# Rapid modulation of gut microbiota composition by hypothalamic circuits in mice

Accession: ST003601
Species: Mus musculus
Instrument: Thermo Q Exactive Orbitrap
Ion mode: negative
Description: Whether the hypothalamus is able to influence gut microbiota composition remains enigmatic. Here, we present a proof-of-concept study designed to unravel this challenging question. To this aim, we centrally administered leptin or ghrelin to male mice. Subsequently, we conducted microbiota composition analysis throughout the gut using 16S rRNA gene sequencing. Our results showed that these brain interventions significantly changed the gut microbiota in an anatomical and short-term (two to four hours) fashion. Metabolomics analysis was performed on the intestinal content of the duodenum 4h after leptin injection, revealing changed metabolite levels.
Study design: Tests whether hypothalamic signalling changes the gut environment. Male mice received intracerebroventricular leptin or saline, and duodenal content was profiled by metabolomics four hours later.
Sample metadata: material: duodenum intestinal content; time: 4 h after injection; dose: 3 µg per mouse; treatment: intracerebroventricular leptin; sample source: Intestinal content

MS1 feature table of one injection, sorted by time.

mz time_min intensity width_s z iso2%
123.0213 28.16 3.6e4 58 - -
120.9027 28.16 3.4e4 19 - -
173.0576 28.16 3.0e4 58 - -
327.0949 28.16 2.6e4 38 - -
240.9109 28.22 1.2e5 237 - -
220.8735 28.22 9.9e4 96 - -
229.9375 28.22 4.5e4 205 - -
187.0986 28.22 4.5e4 54 - -
154.9998 28.22 4.5e4 58 - -
282.8411 28.22 4.5e4 32 - -
183.8493 28.22 3.8e4 125 - -
139.0160 28.22 3.6e4 51 - -
162.0571 28.22 3.6e4 35 - -
317.8303 28.27 1.1e5 106 - -
128.8793 28.27 7.4e4 144 - -
304.2361 28.27 3.9e4 125 - -
90.9813 28.32 3.2e5 61 - -
183.0051 28.32 1.0e5 39 - -
193.8550 28.32 5.6e4 51 - -
160.8801 28.32 3.9e4 29 - -
187.8734 28.38 7.8e4 77 - -
347.8609 28.38 7.3e4 102 - -
181.9006 28.38 4.5e4 80 - -
261.8128 28.38 4.4e4 115 - -
153.9011 28.38 3.8e4 93 - -
280.8539 28.38 3.4e4 83 - -
260.8154 28.38 2.8e4 23 - -
182.9979 28.43 2.7e5 51 - -
172.8688 28.43 1.6e5 173 - -
186.8649 28.43 1.5e5 173 - -
193.0363 28.43 4.0e4 67 - -
138.9082 28.43 3.1e4 93 - -
148.0450 28.43 2.9e4 13 - -
259.8158 28.49 2.7e5 121 - -
91.0278 28.49 2.4e5 39 - -
136.9110 28.49 9.1e4 173 - -
249.9220 28.49 7.3e4 134 - -
195.0519 28.49 6.3e4 54 - -
204.9325 28.49 4.3e4 118 - -
207.8374 28.54 4.0e4 42 - -
780.3452 28.54 3.5e4 45 - -
256.8219 28.59 7.2e4 141 - -
72.9932 28.65 7.6e4 270 - -
194.0830 28.65 3.1e4 54 - -
112.9828 28.70 5.4e4 64 - -
136.8958 28.70 4.5e4 109 - -
229.0870 28.70 4.0e4 212 - -
181.0377 28.70 3.5e4 42 - -
191.8635 28.70 3.2e4 22 - -
110.9770 28.70 2.7e4 35 - -
238.8586 28.70 2.7e4 19 - -
71.0139 28.75 2.6e5 150 - -
182.9250 28.75 4.7e4 54 - -
187.1093 28.75 4.0e4 35 - -
228.9037 28.75 3.9e4 102 - -
185.8962 28.75 3.2e4 35 - -
182.9820 28.81 3.2e5 115 - -
90.9815 28.81 2.6e5 29 - -
159.8463 28.81 9.6e4 128 - -
173.9664 28.81 6.9e4 192 - -
235.8645 28.81 6.3e4 74 - -
282.9406 28.81 4.3e4 26 - -
144.0677 28.81 3.7e4 70 - -
144.9786 28.81 3.6e4 58 - -
253.8266 28.86 6.8e4 99 - -
125.8742 28.86 5.2e4 166 - -
177.9140 28.86 2.5e4 48 - -
91.0275 28.91 2.3e5 22 - -
183.0567 28.91 5.5e4 42 - -
178.9213 28.91 4.6e4 99 - -
154.0157 28.91 3.5e4 54 - -
209.9347 28.91 2.9e4 38 - -
453.3042 28.91 2.6e4 19 - -
62.0013 28.91 2.6e4 173 - -
188.8586 28.91 2.5e4 16 - -
146.9730 28.96 7.1e4 132 - -
146.9613 28.96 5.6e4 25 - -
63.9925 29.02 1.1e5 135 - -
289.0673 29.02 3.3e4 64 - -
127.9405 29.02 3.2e4 45 - -
126.9304 29.02 3.1e4 48 - -
293.1762 29.02 3.1e4 35 - -
171.0672 29.02 2.7e4 74 - -
66.0097 29.07 3.4e5 150 - -
182.9971 29.07 2.8e5 151 - -
216.8813 29.07 1.7e5 73 - -
84.9912 29.07 1.0e5 185 - -
258.8187 29.07 6.6e4 121 - -
467.3014 29.07 5.5e4 137 - -
164.8334 29.07 3.1e4 51 - -
132.0679 29.07 3.0e4 51 - -
144.0313 29.07 2.8e4 22 - -
157.0518 29.07 2.4e4 57 - -
232.0463 29.13 4.4e4 212 - -
91.0212 29.13 3.6e4 45 - -
162.0571 29.13 3.4e4 58 - -
262.9373 29.13 3.0e4 51 - -
164.9950 29.18 2.4e4 48 - -
90.9811 29.23 2.1e5 19 - -
146.9739 29.23 7.7e4 29 - -
182.9761 29.23 5.4e4 22 - -
183.0104 29.23 2.5e4 32 - -
183.0052 29.28 1.1e5 54 - -
313.0988 29.28 4.0e4 32 - -
100.0048 29.28 3.3e4 32 - -
424.1775 29.28 2.5e4 19 - -
205.8402 29.34 4.5e4 160 - -
129.9375 29.34 2.8e4 38 - -
222.8963 29.34 2.7e4 45 - -
146.9611 29.39 6.5e4 32 - -
207.8376 29.39 4.2e4 70 - -
127.0526 29.39 2.3e4 26 - -
140.0002 29.44 3.0e4 45 - -
169.0153 29.44 2.5e4 38 - -
191.1084 29.44 2.4e4 38 - -
247.9887 29.50 3.2e4 67 - -
99.0095 29.50 2.8e4 35 - -
173.0829 29.50 2.8e4 32 - -
62.9925 29.50 2.7e4 32 - -
289.0677 29.50 2.3e4 39 - -
185.8963 29.50 2.2e4 54 - -
182.9819 29.55 4.2e5 119 - -
83.0255 29.55 3.2e5 147 - -
137.0004 29.55 4.5e4 32 - -
134.9770 29.55 3.7e4 112 - -
68.0142 29.55 3.1e4 38 - -
168.8331 29.55 2.6e4 70 - -
73.0296 29.55 2.3e4 22 - -
121.0420 29.60 4.0e4 171 - -
181.9005 29.60 3.4e4 197 - -
228.9042 29.60 3.2e4 35 - -
173.0575 29.60 2.2e4 35 - -
84.9912 29.66 1.2e5 42 - -
164.8401 29.66 8.0e4 90 - -
174.0418 29.66 3.6e4 26 - -
161.9146 29.66 2.0e4 39 - -
100.0048 29.66 1.9e4 16 - -
91.0289 29.71 3.4e4 26 - -
129.9375 29.71 3.2e4 142 - -
98.0256 29.71 2.6e4 42 - -
177.9140 29.71 2.2e4 39 - -
183.0051 29.76 9.9e4 16 - -
183.0552 29.76 6.4e4 224 - -
339.9272 29.76 3.0e4 32 - -
209.0672 29.76 3.0e4 61 - -
164.8920 29.76 2.2e4 26 - -
742.5400 29.76 1.8e4 19 - -
169.0630 29.82 2.5e4 19 - -
332.9157 29.82 2.4e4 16 - -
780.4644 29.82 1.9e4 35 - -
265.8501 29.87 2.2e4 26 - -
82.0301 29.87 1.6e4 23 - -
92.0104 29.93 4.4e4 52 - -
162.8429 29.98 1.1e5 42 - -
156.0321 29.98 1.6e4 39 - -
115.0413 30.03 2.6e4 39 - -
210.8431 30.03 2.5e4 29 - -
180.9245 30.09 2.2e4 16 - -
148.0528 30.09 2.1e4 74 - -
82.9724 30.19 4.2e5 189 - -
113.0005 30.19 9.5e4 167 - -
182.9755 30.19 9.3e4 52 - -
125.0004 30.19 5.1e4 45 - -
228.9003 30.19 3.6e4 100 - -
229.0164 30.19 3.1e4 29 - -
340.2032 30.19 3.1e4 19 - -
92.0351 30.19 2.9e4 19 - -
253.8264 30.19 2.7e4 52 - -
137.9679 30.19 2.6e4 32 - -
183.0088 30.19 1.9e4 29 - -
72.9432 30.25 8.7e4 61 - -
183.0578 30.25 5.4e4 16 - -
137.0002 30.25 5.2e4 32 - -
173.0829 30.25 4.1e4 65 - -
112.8973 30.25 2.7e4 61 - -
183.0121 30.25 2.3e4 29 - -
140.0477 30.25 1.8e4 32 - -
83.0255 30.30 4.3e5 55 - -
89.9705 30.30 3.3e4 155 - -
183.0190 30.30 2.4e4 16 - -
157.0517 30.30 2.2e4 36 - -
119.9871 30.30 2.2e4 52 - -
153.8697 30.30 2.0e4 49 - -
156.0062 30.35 1.1e5 68 - -
200.9556 30.35 4.1e4 178 - -
164.8920 30.35 2.9e4 32 - -
174.0419 30.35 2.8e4 42 - -
159.0785 30.35 2.3e4 19 - -
137.0004 30.41 4.7e4 23 - -
253.8350 30.41 3.5e4 39 - -
247.9885 30.41 3.5e4 23 - -
61.9899 30.46 7.3e4 36 - -
140.0114 30.46 6.2e4 103 - -
150.0020 30.46 4.4e4 48 - -
175.0620 30.46 3.2e4 26 - -
68.0142 30.46 2.8e4 16 - -
280.8538 30.46 2.6e4 61 - -
176.8439 30.46 2.4e4 32 - -
154.9327 30.46 2.3e4 55 - -
185.8962 30.46 2.2e4 23 - -
120.9454 30.46 1.8e4 32 - -
182.9978 30.52 3.9e5 123 - -
84.9912 30.52 1.4e5 78 - -
112.9911 30.52 9.2e4 49 - -
140.9873 30.52 8.3e4 36 - -
123.9356 30.52 2.7e4 81 - -
200.9320 30.52 2.7e4 68 - -
297.9849 30.52 2.6e4 39 - -
187.0623 30.52 2.6e4 29 - -
193.0364 30.52 2.6e4 55 - -
213.8800 30.52 2.4e4 68 - -
87.0035 30.52 2.1e4 49 - -
156.0676 30.52 1.9e4 16 - -
325.2381 30.52 1.5e4 26 - -
119.9501 30.57 4.0e4 52 - -
194.0831 30.57 3.1e4 68 - -
191.1083 30.57 3.0e4 146 - -
187.0265 30.57 2.5e4 36 - -
424.1771 30.57 2.2e4 13 - -
73.0296 30.57 1.8e4 49 - -
112.9825 30.63 5.4e4 29 - -
102.0206 30.63 3.1e4 32 - -
124.0086 30.63 2.3e4 91 - -
82.0302 30.63 2.0e4 42 - -
182.9223 30.68 7.7e4 113 - -
273.0755 30.68 2.4e4 29 - -
204.9325 30.68 2.4e4 26 - -
83.0255 30.73 4.5e5 13 1 -
106.0421 30.73 5.4e4 16 - -
122.0372 30.73 3.1e4 42 - -
172.9585 30.73 2.0e4 29 - -
82.9723 30.79 4.2e5 49 - -
137.0003 30.79 5.5e4 19 - -
133.9966 30.79 2.4e4 71 - -
91.0277 30.84 1.6e5 23 - -
61.9903 30.84 4.8e4 32 - -
293.1768 30.84 4.5e4 55 - -
99.9268 30.84 3.5e4 68 - -
150.0319 30.84 2.7e4 49 - -
127.0050 30.84 2.4e4 39 - -
177.9138 30.84 2.1e4 62 - -
191.8596 30.90 3.5e4 26 - -
73.9707 30.90 2.6e4 81 - -
183.0313 30.90 2.4e4 29 - -
112.0054 30.90 2.2e4 71 - -
132.8690 30.95 6.6e5 23 - -
90.9819 30.95 1.1e5 45 - -
353.2005 30.95 4.6e4 23 - -
159.0785 30.95 2.3e4 39 - -
246.9272 30.95 2.3e4 26 - -
203.0571 30.95 1.9e4 23 - -
186.0425 31.00 3.1e4 52 - -
222.8962 31.00 3.0e4 23 - -
128.9307 31.00 2.6e4 19 - -
120.9292 31.00 2.6e4 136 - -
201.9841 31.00 2.5e4 29 - -
183.0121 31.00 2.3e4 58 - -
186.8648 31.00 2.3e4 16 - -
119.0262 31.00 2.2e4 32 - -
151.0524 31.00 2.1e4 42 - -
154.9198 31.00 2.0e4 39 - -
375.2754 31.06 3.6e4 149 - -
145.0159 31.06 2.8e4 91 - -
179.0574 31.06 2.7e4 35 - -
184.9852 31.06 2.7e4 39 - -
267.0208 31.06 2.6e4 78 - -
419.0106 31.06 2.3e4 39 - -
331.9186 31.06 2.2e4 42 - -
183.0419 31.06 1.9e4 32 - -
66.0097 31.11 4.0e5 78 - -
90.9813 31.11 1.7e5 42 - -
183.0051 31.11 1.4e5 91 - -
229.0130 31.11 5.9e4 84 - -
150.0022 31.11 4.5e4 35 - -
213.9380 31.11 3.6e4 120 - -
101.9819 31.11 3.6e4 35 - -
110.0371 31.11 3.3e4 32 - -
145.9247 31.11 3.1e4 78 - -
332.9160 31.11 3.1e4 74 - -
182.9640 31.11 2.4e4 32 - -
84.0207 31.11 2.3e4 84 - -
137.0004 31.16 5.4e4 35 - -
113.0257 31.16 2.5e4 29 - -
146.0219 31.16 2.3e4 29 - -
148.0165 31.16 2.1e4 84 - -
167.0109 31.16 2.0e4 19 - -
172.0987 31.16 2.0e4 35 - -
149.9892 31.22 4.5e4 91 - -
167.0472 31.22 2.5e4 23 - -
121.0168 31.22 1.8e4 26 - -
171.8327 31.27 3.2e4 32 - -
161.9147 31.27 1.9e4 29 - -
66.0097 31.33 4.0e5 19 - -
92.0105 31.33 5.0e4 49 - -
94.0121 31.33 3.5e4 94 - -
213.0001 31.33 2.3e4 32 - -
181.0261 31.38 2.6e4 23 - -
179.0219 31.43 2.7e4 45 - -
143.0361 31.43 2.5e4 29 - -
109.0169 31.49 2.2e4 29 - -
112.9829 31.54 7.0e4 32 - -
146.9610 31.54 5.5e4 23 - -
115.0414 31.54 2.3e4 26 - -
742.5402 31.54 2.3e4 65 - -
83.0255 31.59 4.4e5 52 - -
164.0728 31.59 2.6e4 91 - -
150.0320 31.59 2.3e4 16 - -
156.0319 31.59 2.2e4 48 - -
162.8428 31.65 8.0e4 62 - -
171.0786 31.65 2.9e4 91 - -
331.9187 31.65 2.1e4 55 - -
159.9731 31.65 1.7e4 23 - -
253.8264 31.70 3.3e4 75 - -
766.5421 31.70 2.2e4 45 - -
142.8978 31.70 1.5e4 23 - -
69.9991 31.70 1.5e4 29 - -
153.0316 31.76 7.1e4 181 - -
186.0426 31.76 3.5e4 39 - -
119.9506 31.76 3.0e4 32 - -
86.9973 31.76 2.6e4 45 - -
117.0571 31.76 2.6e4 52 - -
353.2000 31.76 2.2e4 26 - -
110.0372 31.76 1.7e4 32 - -
83.0255 31.81 4.4e5 16 - -
82.9723 31.81 4.2e5 42 - -
183.0052 31.81 1.7e5 65 - -
137.0004 31.81 7.1e4 58 - -
155.0110 31.81 3.9e4 87 - -
229.0164 31.81 3.7e4 48 - -
166.0552 31.81 3.2e4 36 - -
118.0240 31.81 3.2e4 91 - -
197.0231 31.81 2.2e4 36 - -
90.9820 31.87 1.5e5 26 - -
251.8383 31.87 3.0e4 62 - -
132.9893 31.87 2.5e4 16 - -
82.0302 31.87 2.2e4 26 - -
280.8540 31.87 2.1e4 65 - -
126.9400 31.87 1.7e4 26 - -
155.8667 31.92 2.3e4 55 - -
117.9299 31.92 1.9e4 26 - -
140.0113 31.97 6.3e4 71 - -
374.8799 31.97 2.0e4 32 - -
91.0280 32.03 1.6e5 13 - -
140.9873 32.03 8.6e4 26 - -
112.9910 32.03 7.8e4 104 - -
229.0850 32.03 3.7e4 39 - -
297.9849 32.03 3.2e4 71 - -
99.9268 32.03 2.8e4 29 - -
401.8991 32.03 2.4e4 26 - -
66.0097 32.08 4.4e5 58 - -
229.0130 32.08 5.7e4 49 - -
197.0438 32.08 3.3e4 29 - -
103.0410 32.08 3.1e4 62 - -
182.9581 32.08 2.6e4 55 - -
183.0427 32.08 2.4e4 23 - -
131.0110 32.08 2.4e4 91 - -
145.9248 32.08 2.3e4 55 - -
128.9305 32.08 2.2e4 26 - -
157.0517 32.08 1.9e4 36 - -
147.0211 32.14 2.5e4 42 - -
137.9679 32.14 2.5e4 81 - -
161.9146 32.19 2.8e4 42 - -
94.0121 32.19 2.4e4 23 - -
119.9870 32.19 2.2e4 104 - -
152.0370 32.19 1.9e4 16 - -
82.9723 32.24 3.8e5 16 - -
164.0000 32.24 2.3e4 39 - -
74.9403 32.24 2.0e4 29 - -
144.0466 32.24 1.9e4 29 - -
167.0207 32.24 1.8e4 26 - -
348.8690 32.24 1.6e4 23 - -
183.0167 32.30 3.2e4 75 - -
247.9887 32.30 3.2e4 97 - -
229.9375 32.30 2.8e4 23 - -
220.8736 32.30 2.7e4 36 - -
247.8930 32.30 2.7e4 16 - -
417.8732 32.30 2.1e4 16 - -
164.0728 32.30 1.8e4 23 - -
91.0015 32.35 5.3e5 45 - -
403.3067 32.35 2.3e4 33 - -
90.9814 32.41 1.4e5 33 - -
91.0270 32.51 1.3e5 36 - -
144.9040 32.51 2.4e4 29 - -
82.9723 32.57 3.9e5 33 - -
137.0003 32.57 7.4e4 20 - -
140.9871 32.57 7.3e4 16 - -
193.8555 32.57 2.9e4 23 - -
94.0166 32.57 2.7e4 29 - -
163.8741 32.68 2.1e4 33 - -
67.0131 32.68 1.4e4 16 - -
98.0255 32.73 2.1e4 39 - -
89.0250 32.79 7.2e5 16 - -
90.9808 32.79 1.5e5 26 - -
